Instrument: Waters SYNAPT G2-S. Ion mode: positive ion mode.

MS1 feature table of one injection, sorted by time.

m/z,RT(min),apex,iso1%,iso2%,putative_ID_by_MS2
1191.548,9.59,2.4e3,-,-,
953.505,9.69,5.8e3,-,-,
1099.885,9.69,2.1e3,-,-,
894.154,9.75,3.2e3,-,-,
953.635,9.75,2.8e3,-,-,
1100.038,10.05,2.0e3,-,-,
96.961,10.05,1.8e3,-,-,
841.323,10.21,2.1e3,-,-,
1021.683,10.27,1.4e3,-,-,
894.097,10.30,1.8e3,-,-,
894.032,10.36,2.6e3,-,-,
893.966,10.36,2.6e3,-,-,
149.023,10.36,1.5e3,-,-,
98.984,10.46,1.1e3,-,-,
174.992,10.47,9.1e2,-,-,
333.333,10.61,1.5e3,-,-,
149.059,10.70,7.9e2,-,-,
269.099,10.73,8.0e2,-,-,
402.356,10.80,2.1e3,-,-,
209.190,10.80,8.5e2,-,-,
332.329,10.82,5.3e3,-,-,
410.286,10.95,6.2e2,-,-,
841.289,10.99,8.5e2,-,-,
326.376,11.02,1.3e3,-,-,
186.184,11.02,9.5e2,-,-,
387.302,11.04,7.2e3,-,-,
337.103,11.04,3.4e3,-,-,
409.284,11.04,2.8e3,-,-,
425.258,11.04,2.7e3,-,-,
149.059,11.04,1.3e3,-,-,
353.077,11.04,6.5e2,-,-,
354.408,11.16,5.1e3,-,-,
823.308,11.16,3.5e3,49,-,
818.354,11.16,1.3e3,-,-,
565.310,11.16,6.4e2,-,-,
839.282,11.19,4.1e3,54,-,
360.361,11.25,1.7e3,-,-,
430.386,11.27,1.4e3,50,-,
249.183,11.39,8.3e2,-,-,
115.964,11.39,7.4e2,-,-,
90.507,11.41,5.2e2,-,-,
200.200,11.45,6.8e2,-,-,
327.076,11.52,3.3e3,18,-,
799.602,11.57,1.3e3,-,-,
133.064,11.59,7.7e2,-,-,
88.004,11.61,5.0e2,-,-,
388.390,11.64,9.7e2,-,-,
341.091,11.64,5.2e2,-,-,
98.984,11.66,1.5e3,-,-,
839.285,11.66,1.1e3,-,-,
211.109,11.66,1.0e3,-,-,
267.171,11.66,5.8e2,-,-,
155.047,11.66,5.5e2,-,-,
289.152,11.66,5.3e2,-,-,
235.168,11.68,1.9e3,26,-,
285.093,11.68,7.3e2,-,-,
161.096,11.73,1.3e3,-,-,
275.109,11.73,9.2e2,-,-,
457.288,11.77,8.2e2,-,-,
840.291,11.77,5.1e2,-,-,
477.298,11.77,5.1e2,-,-,
341.303,11.80,1.0e3,-,-,
388.211,11.80,5.6e2,-,-,
283.078,11.83,7.0e2,-,-,
105.070,11.83,5.9e2,-,-,
893.542,11.83,5.4e2,-,-,
978.378,11.83,5.1e2,-,-,
425.262,11.83,4.9e2,-,-,
365.134,11.87,6.0e3,25,-,
381.108,11.87,1.9e3,-,-,
163.075,11.87,1.3e3,-,-,
355.223,11.87,8.7e2,-,-,
848.512,11.87,8.5e2,-,-,
396.207,11.87,6.3e2,-,-,
495.234,11.87,5.3e2,-,-,
105.033,11.90,1.1e3,-,-,
804.482,11.90,1.0e3,39,-,
243.883,11.90,8.0e2,-,-,
892.544,11.90,5.4e2,-,-,
577.201,11.90,5.2e2,-,-,
512.282,11.95,2.3e3,34,-,
546.317,11.95,1.2e3,43,-,
225.111,11.95,5.0e2,-,-,
399.248,11.99,8.1e3,17,-,
505.181,11.99,2.9e3,21,-,
395.204,11.99,2.4e3,-,-,
489.207,11.99,2.2e3,22,-,
299.160,11.99,2.1e3,-,-,
437.204,11.99,1.2e3,-,-,
163.039,11.99,1.1e3,-,-,
177.091,11.99,5.8e2,-,-,
276.051,11.99,5.7e2,-,-,
313.143,11.99,5.3e2,-,-,
760.458,11.99,4.9e2,-,-,
335.123,12.02,1.4e4,21,3,
351.097,12.02,7.3e3,22,13,
149.023,12.02,6.1e3,8,-,
421.230,12.02,1.9e3,-,-,
484.252,12.02,1.1e3,-,-,
121.028,12.02,1.1e3,-,-,
91.054,12.02,9.3e2,-,-,
358.198,12.02,7.0e2,-,-,
205.085,12.02,6.9e2,-,-,
368.423,12.05,1.8e3,30,-,
811.576,12.05,9.1e2,-,-,
313.234,12.05,5.1e2,-,-,
839.293,12.17,5.3e2,-,-,
301.139,12.20,4.1e3,18,-,
273.183,12.20,1.1e3,-,-,
715.494,12.20,7.7e2,-,-,
941.686,12.20,5.3e2,-,-,
550.428,12.20,5.0e2,-,-,
621.334,12.27,7.4e2,-,-,
279.092,12.29,4.0e3,-,-,C18H15OP [M+H]+
746.521,12.29,5.9e2,40,-,
790.556,12.29,5.3e2,-,-,
277.212,12.29,5.1e2,-,-,
718.528,12.30,8.0e2,-,-,
597.080,12.30,6.1e2,-,-,
631.465,12.30,6.0e2,-,-,
546.397,12.30,5.9e2,-,-,
717.488,12.30,4.9e2,-,-,
702.495,12.33,1.2e3,45,-,
613.053,12.33,9.2e2,-,-,
780.619,12.33,6.2e2,-,-,
575.099,12.37,3.5e3,35,8,
620.156,12.37,3.4e3,36,-,
658.476,12.37,2.0e3,-,-,
592.125,12.37,1.6e3,37,-,
614.443,12.40,1.9e3,34,-,
570.418,12.40,1.8e3,37,-,
785.559,12.40,5.7e2,62,-,
937.639,12.40,5.4e2,-,-,
526.391,12.42,1.7e3,25,-,
766.528,12.42,6.2e2,55,-,
482.363,12.42,5.8e2,-,-,
227.200,12.44,1.8e3,22,-,
719.511,12.44,7.1e2,-,-,
841.583,12.49,5.1e2,-,-,
782.646,12.52,5.6e2,-,-,
716.485,12.52,5.6e2,-,-,
643.545,12.52,5.0e2,-,-,
818.576,12.52,5.0e2,-,-,
270.278,12.58,7.0e2,-,-,
117.070,12.58,6.9e2,-,-,
228.231,12.58,6.0e2,-,-,
945.700,12.58,5.2e2,-,-,
884.660,12.58,4.9e2,-,-,
327.249,12.58,4.7e2,-,-,
604.533,12.61,5.3e2,-,-,
761.569,12.61,4.9e2,-,-,
785.554,12.64,9.0e2,-,-,
941.694,12.64,7.7e2,-,-,
313.212,12.64,7.1e2,-,-,
797.616,12.64,6.4e2,-,-,
828.577,12.64,6.0e2,-,-,
663.449,12.64,5.3e2,-,-,
483.366,12.64,5.1e2,-,-,
603.520,12.67,7.7e2,-,-,
457.269,12.67,7.6e2,-,-,
941.666,12.67,6.3e2,-,-,
703.543,12.67,6.2e2,-,-,
721.568,12.67,6.0e2,-,-,
969.713,12.67,5.6e2,59,-,
938.648,12.67,5.5e2,-,-,
722.540,12.67,4.9e2,-,-,
929.647,12.71,6.2e2,-,-,
643.527,12.71,5.6e2,-,-,
915.665,12.71,5.1e2,-,-,
816.578,12.74,2.6e3,-,-,
309.203,12.74,9.8e2,-,-,
721.520,12.74,6.6e2,-,-,
631.474,12.74,6.6e2,-,-,
786.564,12.74,5.7e2,-,-,
100.957,12.80,2.4e3,-,-,
90.507,12.80,7.6e2,-,-,
165.990,12.80,5.7e2,-,-,
813.561,12.80,5.3e2,-,-,
703.562,12.83,8.2e2,-,-,
605.431,12.83,8.0e2,-,-,
773.557,12.83,7.8e2,-,-,
979.657,12.83,7.4e2,-,-,
913.667,12.83,6.6e2,-,-,
705.568,12.83,5.5e2,-,-,
811.596,12.83,5.5e2,-,-,
802.558,12.83,5.4e2,-,-,
640.583,12.86,3.6e3,32,-,
141.983,12.86,1.5e3,-,-,
787.597,12.86,1.1e3,-,-,
745.590,12.86,5.7e2,-,-,
98.961,12.90,5.7e3,-,-,
610.571,12.90,2.4e3,-,-,
297.239,12.90,1.3e3,-,-,
124.964,12.90,1.1e3,-,-,
619.525,12.90,1.1e3,-,-,
741.499,12.90,1.1e3,-,-,
840.635,12.90,7.3e2,56,-,
721.543,12.90,6.4e2,-,-,
829.579,12.90,5.2e2,-,-,
745.527,12.90,4.9e2,-,-,
